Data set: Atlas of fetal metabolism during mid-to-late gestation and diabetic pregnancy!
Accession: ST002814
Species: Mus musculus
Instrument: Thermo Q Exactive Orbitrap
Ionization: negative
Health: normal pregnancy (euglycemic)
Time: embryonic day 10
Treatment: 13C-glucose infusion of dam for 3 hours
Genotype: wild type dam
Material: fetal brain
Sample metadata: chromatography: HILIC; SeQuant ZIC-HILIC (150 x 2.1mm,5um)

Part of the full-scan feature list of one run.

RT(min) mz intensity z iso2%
1.39 885.547 2.2e6 1 26
1.39 834.527 5.9e5 1 -
1.39 857.517 4.0e5 - -
1.39 810.527 3.9e5 1 -
1.39 747.516 3.0e5 - -
1.44 883.532 1.2e6 1 -
1.44 764.521 5.6e5 1 -
1.44 681.294 4.5e5 - -
1.44 760.513 3.5e5 - -
1.44 786.528 3.3e5 1 -
1.44 748.524 3.0e5 - -
1.44 738.506 2.9e5 - -
1.44 564.343 2.5e5 - -
1.44 762.506 2.4e5 - -
1.44 77.478 2.3e5 - -
1.44 866.552 2.3e5 - -
1.49 485.281 1.1e8 1 5
1.49 547.281 3.1e7 1 6
1.49 697.289 5.2e6 1 11
1.49 653.300 2.2e6 1 -
1.49 165.039 2.0e6 - -
1.49 239.059 1.7e6 - -
1.49 313.078 1.4e6 1 -
1.49 792.537 1.3e6 1 -
1.49 283.395 9.2e5 - -
1.49 283.205 8.5e5 - -
1.49 409.310 6.4e5 - -
1.49 842.553 6.2e5 1 -
1.49 381.230 4.5e5 - -
1.49 223.027 4.1e5 - -
1.49 470.256 4.0e5 - -
1.49 337.310 4.0e5 - -
1.49 283.332 3.9e5 - -
1.49 722.511 3.4e5 - -
1.49 868.568 3.3e5 1 -
1.49 367.357 2.8e5 - -
1.49 469.247 2.8e5 - -
1.49 121.321 2.7e5 - -
1.49 870.583 2.1e5 - -
1.49 637.304 2.1e5 - -
1.53 283.263 3.4e8 1 2
1.53 325.183 1.6e7 1 4
1.53 311.168 1.4e7 1 4
1.53 357.300 1.2e7 1 3
1.53 339.199 9.9e6 1 4
1.53 281.248 7.7e6 1 28
1.53 297.152 4.5e6 1 4
1.53 269.248 3.5e6 1 -
1.53 265.147 3.5e6 1 -
1.53 384.311 3.0e6 1 -
1.53 255.246 2.0e6 - -
1.53 311.295 2.0e6 1 -
1.53 336.326 2.0e6 1 -
1.53 400.305 1.8e6 1 -
1.53 820.569 1.4e6 1 17
1.53 293.178 1.4e6 1 -
1.53 255.121 1.4e6 - -
1.53 255.221 1.3e6 - -
1.53 613.539 1.2e6 1 -
1.53 275.168 1.2e6 - -
1.53 818.553 1.1e6 1 -
1.53 356.280 1.1e6 - -
1.53 303.199 1.0e6 1 -
1.53 309.174 9.8e5 - -
1.53 308.295 9.3e5 1 -
1.53 483.274 9.1e5 1 -
1.53 70.816 7.8e5 - -
1.53 641.570 7.6e5 1 -
1.53 326.269 7.4e5 - -
1.53 431.336 6.7e5 1 -
1.53 280.135 6.5e5 - -
1.53 337.205 6.0e5 - -
1.53 353.200 5.7e5 - -
1.53 321.210 5.6e5 - -
1.53 485.394 5.6e5 - -
1.53 794.552 5.5e5 - -
1.53 844.566 5.2e5 1 -
1.53 485.159 4.8e5 1 -
1.53 372.274 4.5e5 - -
1.53 335.186 4.5e5 - -
1.53 846.583 4.0e5 1 -
1.53 790.523 3.9e5 - -
1.53 135.043 3.3e5 - -
1.53 421.271 2.7e5 - -
1.53 240.058 2.5e5 - -
1.53 740.522 2.5e5 - -
1.53 303.232 2.3e5 - -
1.53 397.225 2.1e5 - -
1.53 425.256 2.1e5 - -
1.53 539.502 2.0e5 - -
1.53 714.506 2.0e5 - -
1.58 255.232 3.3e8 1 1
1.58 227.201 9.3e7 1 1
1.58 297.243 7.3e6 1 -
1.58 269.212 5.1e6 1 -
1.58 447.133 4.7e6 1 -
1.58 449.149 3.3e6 1 -
1.58 329.269 3.2e6 1 -
1.58 283.280 2.9e6 - -
1.58 401.290 2.9e6 1 -
1.58 241.216 2.8e6 1 -
1.58 283.209 2.3e6 1 14
1.58 299.258 2.1e6 1 -
1.58 253.217 1.9e6 1 104
1.58 280.210 1.3e6 - -
1.58 401.325 8.2e5 1 -
1.58 279.233 7.8e5 - -
1.58 373.259 7.8e5 - -
1.58 298.238 7.6e5 - -
1.58 371.279 5.5e5 - -
1.58 283.238 5.5e5 - -
1.58 280.329 5.2e5 - -
1.58 284.141 4.7e5 - -
1.58 585.508 4.5e5 - -
1.58 766.524 3.9e5 - -
1.58 283.289 3.8e5 - -
1.58 267.232 3.5e5 - -
1.58 239.201 3.2e5 - -
1.58 284.392 3.2e5 - -
1.58 321.173 3.1e5 - -
1.58 586.511 3.1e5 - -
1.58 373.045 3.0e5 - -
1.58 375.310 2.8e5 - -
1.58 816.537 2.8e5 1 -
1.58 267.196 2.4e5 - -
1.58 339.289 2.2e5 - -
1.58 421.224 2.0e5 - -
1.58 323.168 1.9e5 - -
1.58 788.520 1.9e5 - -
1.58 249.149 1.8e5 - -
1.63 280.264 2.1e8 1 2
1.63 278.248 2.5e7 1 5
1.63 282.279 7.4e6 - -
1.63 199.169 4.5e6 1 -
1.63 342.264 2.8e6 1 -
1.63 205.159 2.6e6 1 -
1.63 283.316 2.3e6 1 -
1.63 385.178 2.2e6 1 13
1.63 255.189 1.9e6 - -
1.63 271.227 1.6e6 1 -
1.63 185.153 1.5e6 - -
1.63 255.243 1.5e6 - -
1.63 283.276 1.4e6 - -
1.63 213.185 1.3e6 - -
1.63 324.253 1.3e6 1 -
1.63 283.141 1.3e6 - -
1.63 248.079 1.3e6 2 -
1.63 311.222 1.2e6 - -
1.63 385.165 1.2e6 1 -
1.63 355.167 1.1e6 1 -
1.63 283.191 8.6e5 - -
1.63 283.228 6.1e5 - -
1.63 241.180 5.3e5 - -
1.63 227.292 5.2e5 - -
1.63 403.306 4.9e5 - -
1.63 295.227 4.8e5 - -
1.63 70.066 4.8e5 - -
1.63 340.248 4.4e5 - -
1.63 255.262 4.1e5 - -
1.63 373.295 4.1e5 - -
1.63 197.153 3.9e5 - -
1.63 536.503 3.8e5 - -
1.63 225.185 3.1e5 - -
1.63 310.311 2.8e5 - -
1.63 418.316 2.7e5 - -
1.63 255.159 2.6e5 - -
1.63 417.321 2.6e5 - -
1.63 241.071 2.3e5 - -
1.63 420.296 1.8e5 - -
1.67 254.248 1.2e7 1 2
1.67 171.138 7.4e6 1 -
1.67 296.258 1.7e6 1 -
1.67 393.277 1.6e6 1 36
1.67 280.215 1.4e6 - -
1.67 292.227 1.4e6 1 -
1.67 265.107 1.3e6 - -
1.67 280.143 1.1e6 - -
1.67 227.164 1.0e6 - -
1.67 226.217 8.0e5 - -
1.67 294.242 6.7e5 - -
1.67 269.139 6.3e5 - -
1.67 211.133 4.7e5 - -
1.67 169.122 4.2e5 - -
1.67 313.237 4.2e5 - -
1.67 198.185 4.0e5 - -
1.67 284.217 3.7e5 - -
1.67 276.233 3.4e5 - -
1.67 280.289 3.1e5 - -
1.67 183.138 2.9e5 - -
1.67 795.555 2.9e5 - -
1.67 239.128 2.8e5 - -
1.67 299.025 2.8e5 - -
1.67 145.049 2.6e5 - -
1.67 412.188 2.6e5 - -
1.67 269.175 2.6e5 - -
1.67 229.180 2.1e5 - -
1.67 584.355 2.0e5 - -
1.67 166.039 1.9e5 - -
1.67 723.594 1.8e5 - -
1.72 157.122 7.5e6 1 -
1.72 417.154 4.1e6 1 -
1.72 314.269 1.5e6 1 -
1.72 280.388 1.3e6 - -
1.72 312.254 1.2e6 1 -
1.72 310.238 7.9e5 - -
1.72 401.159 6.5e5 - -
1.72 283.132 5.7e5 - -
1.72 253.144 5.6e5 - -
1.72 286.273 5.6e5 - -
1.72 213.148 5.0e5 - -
1.72 241.144 3.2e5 - -
1.72 308.222 3.1e5 - -
1.72 421.154 2.2e5 - -
1.77 155.106 7.1e5 - -
1.77 280.251 7.0e5 - -
1.77 199.133 6.5e5 - -
1.77 255.292 3.5e5 - -
1.77 283.201 3.5e5 - -
1.77 227.128 3.0e5 - -
1.77 143.124 2.7e5 - -
1.77 143.151 2.5e5 - -
1.77 283.233 2.1e5 - -
1.82 143.106 3.1e7 1 -
1.82 163.075 4.9e6 1 -
1.82 233.076 1.5e6 2 -
1.82 141.091 8.7e5 - -
1.82 328.248 8.3e5 - -
1.82 185.117 6.7e5 - -
1.82 556.324 5.6e5 1 -
1.82 467.159 5.1e5 - -
1.82 155.070 3.0e5 - -
1.82 99.044 2.5e5 - -
1.82 227.108 2.2e5 - -
1.82 433.149 1.8e5 - -
1.87 148.951 2.2e6 - -
1.87 239.176 1.3e6 1 -
1.87 431.135 6.2e5 1 -
1.87 299.269 4.6e5 - -
1.87 341.280 4.6e5 1 -
1.87 232.068 3.8e5 - -
1.87 170.117 3.6e5 - -
1.87 465.143 3.2e5 - -
1.91 129.091 4.9e6 - -
1.91 121.028 1.9e6 - -
1.91 415.139 5.9e5 - -
1.91 227.176 5.2e5 - -
1.91 313.119 4.6e5 - -
1.91 187.133 2.9e5 - -
1.91 213.112 2.5e5 - -
1.91 225.006 2.1e5 - -
1.96 115.075 1.7e7 - -
1.96 199.144 1.1e7 - -
1.96 129.054 7.2e6 - -
1.96 190.144 5.6e6 1 -
1.96 254.116 1.6e6 - -
1.96 157.086 9.7e5 - -
1.96 171.101 8.3e5 - -
1.96 159.101 5.5e5 - -
1.96 188.038 5.2e5 - -
1.96 164.977 4.0e5 - -
1.96 127.075 3.6e5 - -
1.96 154.086 3.5e5 - -
1.96 173.117 3.3e5 - -
1.96 172.133 3.2e5 - -
1.96 271.191 3.2e5 - -
1.96 185.081 2.9e5 - -
1.96 169.086 2.6e5 - -
1.96 187.096 2.4e5 - -
1.96 183.101 2.3e5 - -
1.96 311.076 2.2e5 - -
1.96 257.175 2.1e5 - -
1.96 113.059 2.0e5 - -
2.01 135.044 5.4e6 1 -
2.01 166.053 2.8e6 - -
2.01 299.113 4.1e5 - -
2.01 243.159 2.0e5 - -
2.06 199.006 5.3e5 - -
2.06 112.984 4.4e5 - -
2.06 131.070 2.0e5 - -
2.11 103.039 8.1e5 1 -
2.11 169.097 7.2e5 - -
2.22 148.999 2.4e6 1 -
2.22 101.059 1.2e6 1 -
2.22 91.021 5.0e5 - -
2.22 179.010 3.8e5 - -
2.22 190.053 2.1e5 1 -
2.27 115.039 4.1e5 - -
2.32 134.046 2.1e5 - -
2.37 121.064 1.9e6 1 -
2.37 120.994 1.2e6 - -
2.42 121.014 2.9e6 1 -
2.42 121.023 1.4e6 - -
2.42 121.040 8.4e5 - -
2.42 77.038 6.5e5 1 -
2.42 121.022 5.8e5 - -
2.42 121.035 4.1e5 - -
2.47 121.028 2.2e8 1 -
2.47 166.053 3.0e6 1 -
2.53 121.012 2.4e6 1 -
2.53 121.046 6.7e5 1 -
2.53 154.997 1.9e5 - -
2.53 188.985 1.9e5 - -
2.53 122.046 1.9e5 - -
2.58 120.992 2.7e6 1 -
2.58 121.043 2.4e6 1 -
2.58 121.036 4.5e5 - -
2.58 121.019 4.4e5 - -
2.58 130.930 3.0e5 - -
2.58 114.935 2.0e5 - -
2.63 121.020 4.1e5 - -
2.68 117.054 5.1e5 1 -
2.68 121.038 3.4e5 - -
2.68 186.112 2.9e5 - -
2.74 166.053 3.3e6 - -
2.74 121.015 1.4e6 1 -
2.74 121.024 1.0e6 - -
2.79 87.044 5.3e5 1 5
2.85 121.065 5.6e5 - -
2.95 121.014 8.5e5 - -
3.12 120.994 3.2e5 1 -
3.12 217.003 2.7e5 - -
3.12 136.998 2.1e5 - -
3.34 111.019 6.6e5 1 -
3.50 94.979 1.6e6 - -
3.50 87.007 4.8e5 1 -
3.55 218.102 2.1e6 1 1
3.61 73.028 2.1e5 - -
3.66 134.046 7.3e5 1 -
3.72 164.001 2.0e5 1 9
3.77 189.003 4.8e5 1 -
3.77 117.018 3.8e5 1 -
3.77 130.050 3.2e5 1 5
3.83 94.979 1.7e6 - -
3.88 166.017 1.4e6 1 10
3.88 142.050 2.0e5 1 -
3.88 112.050 1.9e5 - -
3.94 103.039 1.1e6 - -
3.94 89.023 9.5e5 - -
3.94 298.105 2.2e5 1 -
3.99 181.049 3.5e5 1 -
4.05 92.033 3.8e6 - -
4.05 164.070 1.5e6 1 -
4.11 178.017 1.6e6 1 4
4.11 89.000 2.6e5 - -
4.16 89.013 4.3e5 - -
4.16 160.060 3.8e5 1 5
4.21 166.053 3.1e6 - -
4.21 135.065 1.4e6 1 -
4.21 89.032 4.9e5 1 46
4.21 89.020 2.6e5 - -
4.21 89.026 2.6e5 - -
4.27 89.023 3.8e7 1 8
4.27 92.033 1.3e7 - -
4.27 90.026 4.7e6 1 4
4.32 90.026 4.3e6 1 4
4.32 187.041 6.9e5 - -
4.32 89.032 5.3e5 1 43
4.32 89.000 4.8e5 - -
4.32 360.070 4.6e5 1 11
4.32 190.051 4.3e5 1 7
4.32 89.045 2.3e5 - -
4.32 89.026 1.9e5 - -
4.38 89.034 2.7e5 - -
4.43 170.996 2.4e5 - -
4.43 89.026 1.8e5 - -
4.49 89.023 3.4e7 - -
4.49 130.086 2.6e6 1 -
4.49 172.957 5.7e5 - -
4.49 193.071 2.7e5 1 -
4.55 94.979 2.2e6 - -
4.55 152.001 1.9e6 1 4
4.65 128.034 1.1e6 1 5
4.76 146.965 8.4e5 - -
4.76 235.953 5.0e5 - -
4.87 178.071 5.5e5 1 -
4.87 155.008 4.5e5 1 -
4.87 116.070 4.3e5 1 -
4.87 111.019 1.9e5 1 -
4.97 100.984 2.9e5 - -
5.02 139.013 3.4e5 1 -
5.08 146.045 3.5e6 1 33
5.13 203.081 4.2e5 - -
5.18 254.015 2.1e5 1 -
5.24 124.990 2.7e5 - -
5.24 199.110 2.1e5 - -
5.29 373.002 1.3e6 1 6
5.29 450.979 1.9e5 - -
5.35 199.036 2.9e7 1 1
5.35 399.081 5.8e6 1 3
5.35 298.962 1.9e5 - -
5.35 380.988 1.9e5 1 -
5.35 407.067 1.8e5 1 13
5.40 221.019 5.8e5 1 -
5.40 421.064 4.8e5 1 -
5.40 303.011 3.8e5 1 -
5.40 410.124 3.6e5 1 5
5.40 163.060 2.5e5 - -
5.46 391.064 1.5e6 1 3
5.51 129.018 2.7e6 1 1
5.51 383.046 2.6e5 1 -
